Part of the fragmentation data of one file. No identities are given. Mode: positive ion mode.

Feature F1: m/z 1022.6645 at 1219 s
{441.2653, 17} {554.3699, 14} {582.3314, 13} {663.2631, 10} {667.4584, 15} {671.4823, 27} {681.3118, 13} {685.4277, 100} {778.5780, 6} {794.6221, 13} {863.3187, 11} {891.2806, 21} {909.4847, 22} {985.7417, 7} {986.5920, 6} {1003.5475, 6} {1004.5883, 65} {1005.7898, 8}

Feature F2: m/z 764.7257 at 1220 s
{534.3835, 32} {557.2050, 16} {565.8287, 11} {678.5766, 10} {684.1068, 10} {705.5572, 21} {706.6949, 16} {711.8661, 10} {720.0609, 13} {727.6039, 14} {728.5554, 15} {734.2471, 12} {736.4567, 15} {745.7704, 100} {746.9221, 85} {747.8630, 11} {753.3885, 10} {755.7687, 18}

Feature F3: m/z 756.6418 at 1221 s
{518.0431, 14} {518.6560, 30} {565.8839, 41} {671.0050, 18} {671.8704, 16} {695.0747, 14} {698.1174, 13} {699.0754, 17} {707.0089, 12} {710.0165, 12} {719.9266, 17} {727.8392, 11} {737.4286, 44} {738.0569, 100} {738.8278, 82} {739.5508, 49} {742.8420, 16} {747.9031, 21}

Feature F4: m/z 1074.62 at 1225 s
{610.3810, 15} {707.5670, 16} {708.5405, 27} {723.4728, 58} {724.4764, 22} {732.5378, 15} {758.5835, 19} {828.7687, 16} {829.6686, 49} {830.5675, 100} {831.5959, 28} {960.6715, 20} {961.6073, 39} {962.7145, 18} {1002.6769, 16} {1056.1423, 31} {1056.7512, 67} {1057.6842, 38}

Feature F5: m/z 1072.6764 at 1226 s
{391.4604, 12} {463.3498, 33} {481.3663, 8} {594.4527, 23} {707.4656, 69} {708.6530, 22} {721.5417, 9} {756.5712, 23} {757.6490, 9} {828.5602, 100} {829.5920, 39} {959.6163, 49} {960.6921, 23} {1000.7010, 18} {1001.7623, 10} {1044.6962, 14} {1045.7998, 9} {1054.6766, 15}

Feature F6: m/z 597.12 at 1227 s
{353.3156, 12} {417.1971, 14} {434.1753, 15} {500.9333, 12} {506.3834, 16} {508.0671, 14} {515.1129, 15} {528.2948, 27} {537.2933, 17} {539.3661, 21} {549.9923, 21} {551.1920, 31} {561.0254, 16} {577.9473, 51} {578.8574, 100} {579.8303, 41} {587.0553, 18} {588.0394, 12}

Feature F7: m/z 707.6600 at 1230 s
{365.1454, 100} {369.3035, 15} {537.9404, 21} {592.1645, 9} {643.9084, 9} {646.2712, 9} {658.6994, 9} {661.0065, 18} {661.9490, 10} {662.9613, 8} {670.1011, 10} {670.9939, 29} {671.9374, 14} {676.3450, 8} {679.6488, 10} {688.1874, 57} {689.0004, 82} {689.9531, 62}

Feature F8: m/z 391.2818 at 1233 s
{210.0812, 12} {243.2342, 13} {271.2016, 46} {272.2687, 15} {300.9837, 10} {322.1375, 11} {330.1148, 15} {331.0686, 12} {344.1528, 14} {345.1191, 12} {346.1013, 15} {347.1372, 10} {354.0502, 10} {372.1573, 100} {373.2361, 69} {374.2101, 30} {382.0053, 12} {383.1996, 11}

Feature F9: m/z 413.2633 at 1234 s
{171.1388, 9} {189.0308, 10} {232.1232, 5} {233.1606, 4} {293.1127, 4} {301.1792, 100} {302.3004, 8} {322.1582, 4} {323.0921, 4} {345.0989, 3} {352.1554, 4} {353.2972, 18} {366.3295, 5} {367.0698, 6} {377.2135, 4} {394.3836, 30} {395.3618, 42} {396.3373, 5}

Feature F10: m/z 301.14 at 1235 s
{132.1667, 48} {210.1916, 27} {211.1292, 38} {212.1449, 40} {213.1816, 17} {232.0618, 22} {239.2500, 19} {245.1531, 41} {255.1246, 35} {256.1227, 20} {257.1258, 15} {265.3270, 20} {271.2359, 18} {272.1733, 60} {273.1480, 21} {282.2866, 64} {283.2188, 100} {284.1572, 32}

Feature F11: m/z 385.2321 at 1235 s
{203.1139, 37} {204.0781, 28} {205.1646, 17} {269.3142, 11} {272.1561, 16} {273.0721, 35} {287.1499, 90} {295.1034, 19} {309.2847, 14} {322.3112, 17} {325.0920, 13} {339.1343, 10} {340.2754, 15} {349.1339, 10} {366.3422, 76} {367.2785, 100} {368.2885, 23} {376.1232, 9}

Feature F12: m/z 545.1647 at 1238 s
{364.1870, 11} {365.1768, 100} {366.2672, 10} {425.1161, 9} {430.3037, 18} {454.3276, 12} {455.1643, 14} {484.2445, 10} {485.0981, 12} {498.0220, 15} {499.1080, 17} {525.6196, 13} {526.3402, 48} {527.2117, 49} {528.2598, 18} {535.0209, 9} {536.0211, 12} {537.2309, 12}

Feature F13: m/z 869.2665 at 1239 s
{526.1885, 20} {527.2931, 29} {688.1819, 22} {689.1371, 24} {747.9139, 20} {772.0244, 24} {808.2928, 30} {811.7614, 18} {824.2191, 26} {832.0977, 17} {833.3805, 20} {849.9469, 100} {850.8673, 92} {851.6296, 70} {852.5623, 21} {859.4943, 16} {860.6935, 29} {867.2094, 15}

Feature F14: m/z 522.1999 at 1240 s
{281.0424, 26} {282.1786, 19} {283.0953, 34} {365.0856, 24} {461.1804, 27} {462.1848, 13} {463.3417, 20} {476.7734, 18} {485.0512, 21} {486.1900, 16} {502.7649, 30} {503.4297, 89} {504.3818, 73} {505.1689, 71} {506.1816, 14} {512.0677, 27} {512.9325, 17} {520.6236, 100}

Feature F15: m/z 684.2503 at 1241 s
{341.0374, 38} {355.0525, 15} {429.0573, 57} {504.2454, 12} {527.2168, 18} {554.1754, 11} {586.8101, 10} {593.0914, 22} {623.0858, 16} {623.9989, 10} {637.1236, 35} {639.5294, 19} {647.1843, 27} {648.2687, 12} {664.3079, 13} {665.1340, 100} {666.1716, 69} {667.2973, 19}

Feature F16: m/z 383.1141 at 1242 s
{202.1602, 43} {203.1737, 100} {268.2971, 7} {269.2668, 8} {295.0745, 5} {315.2161, 9} {322.2977, 9} {323.3058, 11} {336.0657, 12} {336.9795, 8} {338.0450, 7} {339.2544, 17} {364.2491, 40} {365.2110, 25} {366.2729, 60} {367.2451, 11} {373.2159, 10} {373.9601, 5}

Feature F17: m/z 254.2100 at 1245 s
{189.0530, 3} {193.1304, 2} {197.1006, 3} {198.1692, 3} {207.1198, 100} {208.1468, 15} {209.0715, 3} {210.1019, 5} {211.2420, 6} {222.2663, 3} {224.9116, 18} {226.0929, 3} {235.1018, 20} {236.1855, 45} {237.0481, 12}

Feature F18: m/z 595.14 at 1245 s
{351.1262, 9} {355.0555, 5} {356.1542, 6} {387.1044, 6} {414.1174, 4} {429.1733, 8} {489.0565, 6} {527.2278, 100} {534.3711, 4} {535.2013, 5} {547.9214, 7} {549.0051, 40} {558.1198, 4} {559.0330, 8} {575.9113, 41} {576.9785, 42} {578.1331, 5} {585.0235, 4}

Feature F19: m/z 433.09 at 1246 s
{206.9867, 41} {343.2547, 11} {344.1835, 14} {353.1150, 13} {365.1843, 100} {372.1635, 11} {373.2238, 11} {386.1957, 15} {387.0763, 70} {388.1859, 16} {396.4713, 11} {397.3438, 16} {414.1259, 49} {415.1726, 99} {416.1993, 25} {423.0063, 10} {424.0201, 13} {424.9908, 8}

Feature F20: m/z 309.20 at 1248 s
{111.1462, 10} {207.1902, 5} {218.1453, 8} {219.2619, 5} {221.1675, 33} {225.2207, 15} {241.0512, 6} {249.2446, 16} {262.1919, 8} {263.2184, 11} {265.3055, 9} {267.1160, 7} {272.2356, 9} {273.2288, 19} {279.0938, 8} {290.3342, 35} {291.1931, 100} {292.0862, 12}

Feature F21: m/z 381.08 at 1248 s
{201.0903, 24} {210.1755, 19} {267.3198, 13} {272.1592, 13} {312.2466, 13} {313.0874, 18} {320.1420, 14} {321.2186, 25} {334.1851, 33} {335.1221, 41} {336.0462, 17} {337.1814, 16} {344.1333, 11} {345.1241, 11} {362.1792, 81} {363.1431, 100} {364.1375, 67} {370.8087, 14}

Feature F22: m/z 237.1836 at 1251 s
{131.0621, 4} {141.0697, 2} {168.1749, 2} {173.1380, 3} {177.1482, 7} {177.9710, 2} {179.2196, 5} {181.1613, 4} {190.0844, 3} {191.0864, 16} {192.1172, 4} {193.1338, 7} {200.2567, 5} {201.1957, 100} {209.0607, 3} {219.1163, 72} {220.0625, 7} {227.2760, 4}

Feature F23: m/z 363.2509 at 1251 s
{149.0184, 15} {246.2616, 8} {247.1044, 17} {265.2211, 8} {272.1775, 100} {273.1084, 5} {273.9991, 6} {281.0337, 32} {303.1749, 7} {305.1866, 9} {316.0131, 6} {316.9272, 8} {318.0809, 8} {332.2755, 8} {344.1239, 21} {345.2149, 22} {346.3193, 17} {353.2367, 10}

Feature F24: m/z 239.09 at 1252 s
{111.1171, 92} {122.0148, 10} {123.1279, 100} {125.1271, 13} {152.9796, 33} {162.1823, 10} {163.1975, 74} {179.0928, 21} {181.0530, 13} {193.1482, 68} {194.1716, 46} {195.1610, 12} {202.1633, 62} {203.1818, 17} {211.1329, 16} {220.2403, 59} {221.1668, 63} {222.2812, 35}

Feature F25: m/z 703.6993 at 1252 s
{338.3671, 52} {365.2798, 12} {366.4070, 100} {527.3343, 10} {531.1164, 12} {537.8206, 10} {574.3088, 10} {607.9734, 15} {642.1343, 8} {656.3451, 10} {656.9904, 11} {658.3243, 9} {666.9446, 16} {667.9193, 11} {684.1750, 34} {685.0134, 89} {686.0635, 42} {687.0710, 10}

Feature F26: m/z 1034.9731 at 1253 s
{689.3111, 31} {695.1683, 36} {698.7073, 28} {708.4067, 26} {710.5820, 36} {788.5774, 63} {789.5769, 31} {802.8221, 27} {803.6696, 39} {819.2463, 29} {863.1343, 27} {914.7091, 27} {934.0436, 51} {961.6272, 41} {979.7424, 28} {1015.6379, 100} {1016.7649, 75} {1017.9293, 43}

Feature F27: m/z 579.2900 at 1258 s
{301.2271, 64} {398.1358, 8} {399.1135, 9} {423.1962, 17} {487.7844, 10} {488.9608, 13} {490.1101, 9} {510.9159, 10} {518.2544, 14} {519.1155, 19} {532.1805, 18} {533.0912, 33} {542.9988, 17} {548.5634, 9} {560.3776, 75} {561.2258, 100} {562.1846, 23} {569.3604, 13}

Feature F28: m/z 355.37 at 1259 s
{264.1768, 4} {267.0273, 100} {268.0616, 7} {269.2239, 3} {283.2042, 4} {284.9236, 25} {286.1467, 4} {295.1176, 3} {308.1190, 3} {309.0443, 6} {310.0911, 5} {311.0902, 3} {319.3198, 8} {336.3378, 24} {337.1971, 40} {338.1384, 8} {339.2168, 6} {346.0008, 6}

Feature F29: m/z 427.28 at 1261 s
{250.1731, 10} {251.2376, 19} {252.1713, 17} {301.2798, 7} {307.2160, 9} {315.3273, 11} {320.9443, 21} {366.1677, 11} {367.0644, 48} {380.2466, 7} {381.1002, 18} {382.1866, 7} {383.2754, 6} {391.2012, 8} {408.2241, 52} {409.2088, 100} {410.2502, 18} {417.9436, 11}

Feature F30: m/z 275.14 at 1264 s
{175.1306, 10} {184.1862, 22} {185.2248, 12} {186.1751, 29} {193.2392, 13} {194.1824, 17} {214.0471, 14} {215.1602, 9} {228.0966, 23} {229.1233, 13} {230.1919, 14} {244.1023, 11} {245.2505, 12} {256.1745, 100} {257.1568, 43} {258.1298, 9} {265.2938, 39} {266.2419, 21}

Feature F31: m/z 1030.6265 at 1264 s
{391.3162, 29} {463.3115, 59} {594.3732, 44} {693.5073, 54} {707.5406, 78} {708.5238, 22} {714.5072, 25} {786.4717, 100} {787.5378, 36} {800.5172, 74} {801.6031, 20} {917.5642, 56} {918.6559, 22} {931.6464, 29} {932.6653, 24} {958.6110, 33} {1002.6749, 21} {1012.7025, 27}

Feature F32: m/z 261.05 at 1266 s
{81.0669, 9} {135.1245, 11} {147.1935, 10} {148.1757, 24} {172.0532, 15} {173.0809, 25} {189.1680, 10} {199.0983, 9} {201.1426, 30} {215.1101, 14} {216.2136, 23} {217.1854, 21} {219.0360, 15} {224.1878, 15} {225.1414, 23} {242.2803, 81} {243.2298, 100} {244.2349, 58}

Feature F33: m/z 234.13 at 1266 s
{83.1170, 24} {99.0815, 65} {117.1484, 100} {129.1615, 12} {162.2016, 19} {166.1478, 20} {171.1730, 11} {173.0456, 24} {179.2136, 73} {187.0410, 26} {189.0583, 21} {190.0378, 19} {191.0892, 32} {212.9105, 18} {215.0547, 61} {216.1015, 51} {217.1740, 37} {224.2151, 11}

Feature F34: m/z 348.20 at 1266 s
{185.1607, 47} {187.0939, 17} {232.2324, 12} {257.1375, 15} {272.2066, 12} {273.0665, 42} {287.1877, 17} {289.1522, 22} {301.2106, 14} {303.2175, 33} {304.2994, 13} {318.0112, 16} {318.9948, 16} {329.1372, 86} {330.2529, 100} {331.2165, 54} {338.2547, 19} {339.1370, 11}

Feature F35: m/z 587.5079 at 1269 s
{245.2206, 14} {365.1803, 24} {407.1656, 13} {413.1195, 17} {424.2782, 58} {425.3015, 24} {456.2482, 14} {506.2738, 15} {527.2196, 80} {528.2373, 43} {529.2797, 17} {540.9893, 35} {542.3727, 21} {551.3243, 14} {568.5069, 91} {569.2390, 100} {570.1108, 72} {578.3041, 14}

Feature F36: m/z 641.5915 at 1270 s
{453.1512, 22} {467.2232, 12} {526.3069, 11} {527.2341, 41} {528.2184, 100} {529.2175, 31} {551.2262, 11} {580.3093, 11} {583.2640, 13} {595.3457, 29} {596.4600, 18} {597.4102, 16} {611.5775, 12} {622.5444, 71} {623.3087, 74} {624.3257, 29} {625.4636, 10} {631.4843, 27}

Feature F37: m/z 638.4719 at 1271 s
{283.3212, 18} {476.2626, 13} {491.2669, 14} {506.2322, 16} {509.2643, 14} {510.3875, 13} {517.3651, 13} {524.4696, 17} {527.2303, 74} {577.0684, 19} {578.0161, 26} {591.0212, 14} {593.2957, 19} {602.2608, 19} {607.3668, 14} {619.2933, 99} {620.2590, 100} {621.2097, 54}

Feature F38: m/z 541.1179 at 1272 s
{200.0212, 24} {201.1855, 43} {362.1894, 15} {365.1234, 17} {427.2996, 15} {444.2545, 22} {452.0229, 39} {482.0747, 23} {483.1368, 18} {497.1357, 23} {498.3891, 13} {512.4287, 16} {523.3724, 17} {524.1959, 75} {525.1728, 100} {526.2521, 32} {532.9032, 13} {533.6623, 21}

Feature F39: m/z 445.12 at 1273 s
{272.3354, 8} {273.1771, 4} {328.2107, 3} {330.1846, 10} {339.0354, 5} {341.1710, 5} {354.4168, 20} {355.2462, 5} {362.1481, 4} {362.8370, 12} {385.1116, 5} {398.9932, 9} {426.2176, 8} {427.2173, 16} {428.4699, 16} {429.2192, 100} {434.8070, 4} {436.5314, 6}

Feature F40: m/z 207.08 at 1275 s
{131.1153, 26} {133.1667, 6} {135.1700, 5} {147.1343, 7} {148.1071, 4} {149.1403, 8} {151.1656, 6} {161.1682, 9} {162.0292, 16} {163.0320, 14} {165.0998, 5} {175.0707, 4} {176.2232, 5} {185.8684, 10} {188.1532, 36} {189.0719, 100} {190.2072, 10} {191.1573, 3}

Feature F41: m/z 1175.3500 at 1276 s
{509.2431, 20} {527.2112, 5} {671.3899, 34} {689.2813, 19} {690.3431, 6} {833.2782, 42} {834.3806, 13} {851.3440, 44} {852.2872, 10} {953.3317, 8} {995.3630, 52} {996.4989, 19} {1013.3280, 100} {1014.4154, 30} {1055.4176, 10} {1056.4032, 8} {1115.4061, 76} {1116.3475, 26}

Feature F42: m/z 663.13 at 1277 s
{320.1698, 12} {527.3705, 14} {543.2133, 27} {572.0001, 21} {602.1924, 17} {603.1111, 12} {604.1885, 11} {607.3862, 16} {614.1135, 12} {615.9519, 29} {616.9762, 31} {619.4750, 11} {626.1734, 24} {627.0591, 30} {643.1777, 13} {644.0439, 99} {644.9144, 100} {646.1722, 37}

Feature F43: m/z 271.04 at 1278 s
{134.9661, 16} {136.1616, 7} {158.1971, 3} {165.0944, 8} {182.1212, 100} {200.1861, 60} {207.2053, 8} {210.1523, 5} {211.2175, 8} {225.1231, 18} {226.0921, 4} {227.1399, 3} {229.1074, 3} {234.1527, 4} {235.0948, 3} {252.2063, 25} {253.1198, 31} {254.2063, 5}

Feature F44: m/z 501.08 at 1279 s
{365.1910, 12} {410.9362, 11} {436.9664, 9} {440.0976, 19} {441.0641, 17} {454.0619, 12} {455.0454, 23} {456.2071, 10} {457.4435, 15} {464.3109, 10} {465.2533, 14} {481.5902, 23} {482.2374, 48} {483.1461, 100} {484.2671, 11} {491.3784, 31} {492.5037, 10} {493.4412, 12}

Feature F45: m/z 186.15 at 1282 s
{139.1012, 20} {140.1010, 5} {141.0376, 18} {142.0462, 7} {143.0174, 3} {144.0969, 7} {145.0495, 7} {149.1465, 9} {150.1474, 4} {151.1845, 12} {155.0967, 9} {156.1702, 4} {157.1773, 9} {158.1678, 4} {164.8216, 7} {167.1363, 49} {168.2087, 23} {169.1989, 100}

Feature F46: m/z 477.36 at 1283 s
{207.1015, 10} {250.2131, 28} {267.0973, 9} {304.9435, 8} {365.1487, 100} {366.3680, 8} {387.0591, 27} {408.9462, 6} {416.0824, 8} {417.1274, 8} {430.9732, 12} {434.4144, 6} {441.2586, 7} {448.4258, 8} {458.5218, 23} {459.3521, 62} {460.2671, 30} {468.2542, 11}

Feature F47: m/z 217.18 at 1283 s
{80.9983, 8} {128.1277, 10} {143.1137, 7} {144.1911, 9} {147.0853, 14} {157.1019, 15} {158.1806, 7} {171.0211, 80} {172.1027, 12} {173.1117, 32} {175.2211, 15} {181.1695, 13} {185.1321, 11} {188.1667, 9} {189.2040, 8} {198.1591, 52} {199.0738, 100} {200.1198, 37}

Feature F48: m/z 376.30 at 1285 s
{255.1363, 13} {260.2406, 32} {286.1595, 12} {307.1782, 10} {315.1224, 64} {316.1473, 20} {328.9928, 21} {330.0811, 23} {331.1710, 22} {332.1793, 13} {340.0745, 9} {346.1911, 14} {349.1574, 10} {357.1541, 100} {358.1389, 93} {359.0489, 63} {366.0358, 9} {366.9785, 29}

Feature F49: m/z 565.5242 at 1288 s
{445.3518, 9} {478.8582, 9} {480.8760, 10} {496.9602, 8} {502.8009, 9} {504.4346, 14} {505.3275, 14} {506.3575, 14} {507.4320, 10} {508.5637, 8} {519.2717, 8} {520.3538, 14} {529.1403, 13} {538.2457, 8} {546.2065, 51} {547.1010, 100} {548.1680, 17} {556.2695, 8}

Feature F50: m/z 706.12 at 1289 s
{339.4093, 32} {366.4405, 58} {368.4279, 29} {463.3358, 10} {527.2170, 10} {587.5824, 11} {609.0053, 10} {645.0659, 16} {658.9009, 12} {659.9802, 13} {661.5187, 11} {668.8585, 17} {670.0106, 18} {686.3140, 11} {686.9897, 100} {687.8858, 71} {688.7228, 36} {704.6196, 10}

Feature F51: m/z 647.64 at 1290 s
{293.3159, 5} {303.3495, 4} {310.3751, 58} {321.2876, 6} {338.3950, 100} {366.3884, 6} {527.3782, 8} {532.3712, 4} {533.3025, 5} {557.1367, 4} {601.0109, 7} {601.9951, 6} {611.1967, 7} {612.3649, 5} {617.6284, 4} {628.8650, 39} {630.0391, 32} {631.0652, 7}

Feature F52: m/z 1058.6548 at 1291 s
{463.3755, 24} {464.3650, 20} {594.4993, 14} {595.4673, 15} {707.5055, 38} {708.4980, 73} {709.5186, 18} {743.6583, 19} {814.5929, 29} {815.5652, 100} {816.5442, 37} {946.6517, 43} {947.6604, 19} {987.7151, 23} {988.7048, 11} {1031.7317, 16} {1041.6903, 22} {1042.6761, 17}

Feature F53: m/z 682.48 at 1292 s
{453.2566, 13} {527.1815, 58} {534.4064, 13} {552.2722, 11} {561.3913, 11} {566.3366, 19} {567.2668, 14} {568.3751, 20} {582.3785, 12} {591.1987, 11} {592.2575, 16} {621.2575, 14} {637.2549, 18} {645.2790, 13} {663.2429, 100} {664.3398, 54} {665.3470, 22} {672.2026, 11}

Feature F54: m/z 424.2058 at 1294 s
{176.2195, 4} {232.1957, 24} {233.1458, 3} {250.2260, 89} {251.2766, 6} {348.1548, 2} {371.2740, 10} {372.2805, 2} {389.2252, 4} {390.3459, 8} {406.2510, 33} {407.2740, 100} {408.2515, 8}

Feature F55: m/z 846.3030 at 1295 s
{325.1401, 83} {486.8732, 40} {503.2226, 27} {504.1889, 20} {603.2257, 15} {674.2100, 32} {689.2310, 21} {699.2668, 15} {700.2510, 27} {713.4161, 16} {785.9755, 28} {787.4453, 16} {789.7236, 15} {802.2653, 16} {827.3000, 70} {828.3131, 100} {829.3854, 74} {830.4167, 23}

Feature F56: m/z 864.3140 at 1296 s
{689.2430, 20} {690.2277, 16} {743.0675, 16} {748.4738, 29} {749.3424, 16} {764.4120, 24} {765.2791, 15} {803.1821, 26} {805.4338, 30} {819.4374, 19} {820.4404, 32} {833.6034, 17} {844.7465, 22} {845.4451, 74} {846.2745, 100} {847.3500, 73} {848.5400, 16} {862.7750, 24}

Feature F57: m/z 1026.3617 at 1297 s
{527.2035, 19} {690.7487, 16} {702.3894, 16} {738.2302, 14} {893.6932, 17} {913.9139, 14} {914.7523, 15} {928.3239, 20} {938.3685, 15} {965.6703, 17} {991.7046, 17} {995.4470, 17} {997.2561, 18} {1006.4480, 66} {1007.5925, 100} {1008.5498, 57} {1009.4919, 45} {1016.3977, 31}

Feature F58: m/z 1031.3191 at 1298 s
{391.2922, 24} {463.3583, 55} {464.4761, 25} {527.2928, 58} {594.4152, 35} {693.4321, 44} {694.5039, 33} {707.5009, 100} {708.5387, 59} {786.5320, 93} {787.5637, 79} {800.5455, 43} {801.5712, 36} {917.5896, 31} {918.6992, 45} {932.7239, 27} {959.7356, 20} {1013.6776, 31}

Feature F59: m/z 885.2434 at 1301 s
{381.0934, 7} {542.1548, 25} {543.2936, 100} {689.3906, 12} {691.2100, 8} {737.3707, 9} {752.3627, 8} {757.5620, 9} {765.1757, 9} {770.5118, 8} {771.3733, 8} {840.2161, 9} {841.2665, 9} {842.3866, 8} {865.3928, 11} {866.3381, 31} {867.3898, 36} {868.4624, 31}

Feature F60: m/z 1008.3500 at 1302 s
{324.9907, 85} {486.7198, 100} {504.3745, 25} {665.2292, 20} {776.7040, 19} {805.3492, 39} {877.2894, 29} {878.3517, 19} {881.6653, 25} {887.2858, 22} {925.8291, 28} {934.8772, 32} {965.4329, 32} {976.0992, 28} {988.5032, 29} {989.4797, 86} {990.5516, 41} {991.5747, 57}

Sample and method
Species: Bacillus
MS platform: LTQ FT
Preparation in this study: Bacterial colonies on agar sampled directly by nanospray desorption electrospray ionisation (nanoDESI) MS/MS on an LTQ FT instrument.
Material: bacterial colony
Method: nanoDESI LTQ FT
Data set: MS/MS networking guided analysis of molecule and gene cluster families - Figure 1
